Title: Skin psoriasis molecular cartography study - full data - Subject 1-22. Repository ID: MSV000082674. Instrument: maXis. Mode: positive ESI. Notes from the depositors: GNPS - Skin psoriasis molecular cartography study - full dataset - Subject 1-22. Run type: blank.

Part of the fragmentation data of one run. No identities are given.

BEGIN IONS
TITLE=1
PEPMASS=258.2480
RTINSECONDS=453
103.078 27
112.049 18
125.091 21
131.105 15
239.122 18
241.135 21
258.252 100
END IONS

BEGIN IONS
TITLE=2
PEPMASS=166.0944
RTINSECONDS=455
124.086 22
124.123 2
148.087 7
166.098 100
END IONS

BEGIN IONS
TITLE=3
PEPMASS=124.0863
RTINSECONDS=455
123.057 2
123.077 3
123.098 8
124.036 19
124.087 100
END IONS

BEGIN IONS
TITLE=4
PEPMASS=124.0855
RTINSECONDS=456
115.958 1
124.087 100
END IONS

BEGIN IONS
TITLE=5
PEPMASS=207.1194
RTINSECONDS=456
165.112 23
166.118 17
207.122 100
END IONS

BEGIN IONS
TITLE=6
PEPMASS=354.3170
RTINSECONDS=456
77.010 4
89.044 5
95.021 4
96.016 4
97.014 3
97.049 5
101.038 5
109.100 5
111.116 4
117.072 18
124.084 4
125.070 3
129.067 6
131.090 7
132.092 5
145.104 7
147.085 10
153.100 4
168.108 4
171.117 5
203.197 3
215.177 3
227.132 4
254.240 3
267.241 4
275.250 4
293.111 3
295.283 4
313.290 29
314.291 11
331.263 4
331.303 91
332.306 39
333.297 9
349.309 21
354.318 100
END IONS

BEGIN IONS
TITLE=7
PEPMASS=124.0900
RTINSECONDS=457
107.056 1
124.087 100
END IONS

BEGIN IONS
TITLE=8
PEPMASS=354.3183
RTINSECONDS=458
97.032 3
113.078 5
117.068 3
124.121 5
127.092 3
131.087 4
147.085 4
189.167 5
211.042 4
239.086 4
271.255 4
313.294 22
314.306 7
326.979 3
329.289 3
331.258 5
331.306 100
332.306 56
333.310 8
349.310 18
354.318 84
END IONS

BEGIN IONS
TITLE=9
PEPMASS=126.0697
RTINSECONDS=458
125.028 13
125.072 32
125.088 42
126.066 100
126.087 18
END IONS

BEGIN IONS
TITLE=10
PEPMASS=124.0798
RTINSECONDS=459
123.090 11
124.035 5
124.087 100
END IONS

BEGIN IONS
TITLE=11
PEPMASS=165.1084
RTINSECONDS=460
124.084 53
125.078 13
125.129 7
148.086 23
165.111 100
END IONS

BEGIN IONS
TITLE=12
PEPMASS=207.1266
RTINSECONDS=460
123.044 10
165.115 25
166.101 13
207.129 100
END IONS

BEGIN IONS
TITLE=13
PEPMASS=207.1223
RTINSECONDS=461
148.087 43
165.114 100
166.105 28
END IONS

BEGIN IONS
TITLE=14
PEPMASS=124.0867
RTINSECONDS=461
123.091 7
124.036 13
124.087 100
END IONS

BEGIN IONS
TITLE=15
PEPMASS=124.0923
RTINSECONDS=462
123.084 4
123.852 1
124.036 12
124.087 100
END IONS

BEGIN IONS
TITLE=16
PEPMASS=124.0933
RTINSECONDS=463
124.002 2
124.037 17
124.087 100
END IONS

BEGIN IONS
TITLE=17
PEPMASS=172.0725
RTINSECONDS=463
119.946 15
172.073 100
END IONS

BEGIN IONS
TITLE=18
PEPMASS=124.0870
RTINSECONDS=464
123.059 3
123.087 12
124.038 35
124.087 100
END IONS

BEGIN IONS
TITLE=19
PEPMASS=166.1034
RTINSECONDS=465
78.065 6
124.085 100
125.066 14
125.984 17
END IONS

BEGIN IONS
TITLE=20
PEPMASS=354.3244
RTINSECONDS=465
85.046 3
97.011 6
97.043 6
103.058 5
107.051 3
111.058 3
113.073 4
131.089 4
164.873 4
171.096 4
179.149 6
269.034 5
285.263 4
312.263 4
313.288 32
314.286 9
330.293 5
331.302 100
332.305 28
333.308 6
337.260 5
352.717 3
END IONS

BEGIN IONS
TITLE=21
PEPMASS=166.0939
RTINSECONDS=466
124.085 68
125.064 16
125.079 20
149.081 20
166.097 100
END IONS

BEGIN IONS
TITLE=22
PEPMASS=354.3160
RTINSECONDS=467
76.024 6
97.043 6
99.064 7
99.119 3
113.073 5
117.071 7
119.072 6
120.050 6
131.093 10
147.081 12
193.117 5
215.177 4
227.230 5
241.142 5
253.282 5
257.227 6
289.263 3
295.274 5
311.269 8
313.288 17
314.297 8
316.190 6
329.300 5
331.243 3
331.303 100
332.302 18
333.310 4
339.262 5
349.316 14
351.315 4
354.317 77
END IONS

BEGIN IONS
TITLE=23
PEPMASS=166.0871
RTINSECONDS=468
124.087 100
125.077 19
139.154 4
151.007 12
162.968 3
END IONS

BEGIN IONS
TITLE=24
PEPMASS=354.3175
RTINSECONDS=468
96.020 4
97.051 5
111.115 4
113.030 4
117.070 9
131.094 6
134.029 4
147.081 4
168.028 3
177.127 5
206.169 5
243.172 4
251.266 3
255.960 3
295.289 5
313.290 14
331.304 100
332.304 19
333.304 4
336.302 6
349.324 5
350.306 5
354.319 100
END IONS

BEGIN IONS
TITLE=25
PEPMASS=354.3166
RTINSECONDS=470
79.022 7
93.035 3
95.016 5
97.046 8
99.060 8
113.027 3
131.088 5
135.087 3
147.082 6
148.088 3
225.109 3
227.215 3
247.196 3
285.274 3
313.293 12
314.298 8
331.303 88
332.305 14
333.309 4
349.308 8
349.918 3
354.319 100
END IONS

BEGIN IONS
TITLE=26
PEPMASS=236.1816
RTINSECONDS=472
86.096 100
151.095 49
188.958 42
218.164 52
229.971 52
END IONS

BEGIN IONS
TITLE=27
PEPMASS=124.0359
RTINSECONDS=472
123.090 2
124.038 15
124.086 100
END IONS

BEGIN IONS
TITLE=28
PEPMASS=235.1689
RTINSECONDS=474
86.094 100
END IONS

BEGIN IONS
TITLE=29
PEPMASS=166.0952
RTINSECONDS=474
124.086 12
125.093 8
149.070 7
150.063 9
166.098 100
END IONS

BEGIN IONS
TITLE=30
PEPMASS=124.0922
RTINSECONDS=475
83.062 100
END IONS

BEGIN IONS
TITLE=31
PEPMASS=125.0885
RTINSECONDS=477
124.032 5
124.086 100
125.036 2
125.081 32
END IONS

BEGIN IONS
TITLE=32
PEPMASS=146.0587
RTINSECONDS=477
104.045 100
121.964 54
130.026 48
131.957 4
146.057 21
END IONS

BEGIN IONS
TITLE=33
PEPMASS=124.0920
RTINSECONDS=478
123.045 2
123.092 3
123.140 1
124.038 10
124.087 100
END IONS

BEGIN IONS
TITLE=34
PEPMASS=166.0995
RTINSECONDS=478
107.058 4
109.000 6
120.085 5
124.090 18
125.069 5
125.081 5
149.006 2
166.097 100
END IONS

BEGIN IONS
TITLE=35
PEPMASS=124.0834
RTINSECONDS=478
123.091 5
123.967 2
124.036 10
124.087 100
END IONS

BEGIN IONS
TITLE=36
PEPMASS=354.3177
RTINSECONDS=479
87.025 4
99.061 12
113.078 3
114.027 4
117.073 11
127.092 3
129.077 5
131.085 4
135.084 5
141.110 4
147.102 7
148.085 3
149.100 3
153.043 4
163.118 3
167.102 3
182.065 3
201.165 4
211.040 3
228.205 4
251.211 3
252.272 4
277.190 5
286.262 3
293.116 3
309.938 5
313.295 24
314.253 3
314.294 3
331.303 95
332.307 29
332.352 4
333.305 3
349.312 12
354.320 100
END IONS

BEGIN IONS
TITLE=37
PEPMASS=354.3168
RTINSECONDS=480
77.044 3
95.014 7
97.102 4
99.064 7
111.112 3
113.081 4
117.072 16
131.086 9
135.081 3
139.149 4
147.081 9
148.083 3
167.106 4
214.065 3
229.202 3
310.880 4
311.272 3
313.287 10
314.309 4
331.302 93
332.307 25
333.300 3
349.313 15
354.318 100
END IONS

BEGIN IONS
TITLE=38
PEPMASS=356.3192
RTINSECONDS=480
89.044 5
95.017 8
97.014 4
99.043 3
107.051 4
117.073 7
147.085 4
149.090 3
184.018 3
221.227 4
297.153 4
313.179 3
313.291 9
331.301 100
332.301 23
333.303 8
349.332 3
350.312 3
354.317 57
356.317 21
END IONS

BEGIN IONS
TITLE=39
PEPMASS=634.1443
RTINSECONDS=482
175.125 5
225.060 7
226.048 4
228.048 9
233.177 10
268.993 15
280.002 9
284.024 5
285.004 7
294.167 5
299.072 20
302.070 10
302.787 9
327.330 5
331.042 6
339.135 12
355.073 4
357.058 9
358.068 3
367.265 6
370.910 7
372.104 4
373.094 6
374.095 21
375.093 6
391.095 6
431.108 3
448.115 9
449.134 9
507.327 7
535.523 5
579.291 9
585.425 13
632.496 6
634.149 100
END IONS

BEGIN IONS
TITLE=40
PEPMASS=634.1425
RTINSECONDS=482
121.057 10
175.132 6
177.102 6
223.056 21
223.096 10
224.061 6
225.059 10
226.039 18
227.023 11
273.010 8
281.043 9
285.016 7
286.998 11
295.150 10
297.080 7
301.070 15
301.996 8
303.054 14
309.092 7
358.079 11
373.096 13
374.080 8
375.098 7
448.169 12
463.357 7
504.982 8
574.985 10
634.149 100
END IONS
